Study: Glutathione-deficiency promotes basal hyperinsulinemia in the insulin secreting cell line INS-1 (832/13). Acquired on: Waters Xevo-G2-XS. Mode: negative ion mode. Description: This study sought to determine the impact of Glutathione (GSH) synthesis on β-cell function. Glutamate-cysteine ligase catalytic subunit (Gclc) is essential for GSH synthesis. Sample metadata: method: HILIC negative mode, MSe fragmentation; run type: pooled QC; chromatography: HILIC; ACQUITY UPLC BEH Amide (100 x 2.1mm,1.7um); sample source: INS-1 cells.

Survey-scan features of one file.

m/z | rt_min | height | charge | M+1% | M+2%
215.072 | 4.98 | 2.3e3 | - | - | -
374.143 | 5.00 | 1.6e4 | - | - | -
1090.979 | 5.01 | 6.3e4 | - | - | -
560.976 | 5.01 | 5.3e4 | - | - | -
893.118 | 5.01 | 5.1e4 | 1 | 24 | -
710.968 | 5.01 | 4.6e4 | - | - | -
1008.974 | 5.01 | 4.0e4 | - | - | -
1076.958 | 5.01 | 3.9e4 | 1 | 23 | -
1158.964 | 5.01 | 3.8e4 | 1 | 27 | -
628.965 | 5.01 | 2.5e4 | - | - | -
994.957 | 5.01 | 2.5e4 | - | - | -
194.988 | 5.01 | 2.3e4 | - | - | -
926.970 | 5.01 | 2.2e4 | - | - | -
860.967 | 5.01 | 1.6e4 | - | - | -
1173.985 | 5.01 | 1.5e4 | - | - | -
1144.947 | 5.01 | 1.4e4 | - | - | -
696.957 | 5.01 | 1.1e4 | - | - | -
873.987 | 5.01 | 8.7e3 | - | - | -
128.003 | 5.01 | 8.0e3 | - | - | -
447.037 | 5.01 | 4.8e3 | - | - | -
346.019 | 5.01 | 3.6e3 | - | - | -
112.985 | 5.03 | 2.3e4 | - | - | -
223.170 | 5.04 | 7.1e4 | - | - | -
874.976 | 5.04 | 6.8e4 | 1 | 18 | -
1120.989 | 5.04 | 5.9e4 | 1 | 24 | -
754.994 | 5.04 | 5.8e4 | 1 | 18 | -
792.974 | 5.04 | 5.6e4 | 1 | 17 | -
836.998 | 5.04 | 4.4e4 | - | - | -
1001.006 | 5.04 | 3.4e4 | - | - | -
823.006 | 5.04 | 2.8e4 | 1 | 16 | -
370.010 | 5.04 | 2.8e4 | - | - | -
975.124 | 5.04 | 2.4e4 | 1 | 27 | -
537.435 | 5.04 | 2.4e4 | - | - | -
1024.978 | 5.04 | 2.2e4 | - | - | -
288.008 | 5.04 | 2.1e4 | - | - | -
942.972 | 5.04 | 2.1e4 | - | - | -
306.202 | 5.04 | 2.0e4 | - | - | -
1106.975 | 5.04 | 1.7e4 | - | - | -
1057.123 | 5.04 | 1.4e4 | - | - | -
1188.977 | 5.04 | 1.3e4 | - | - | -
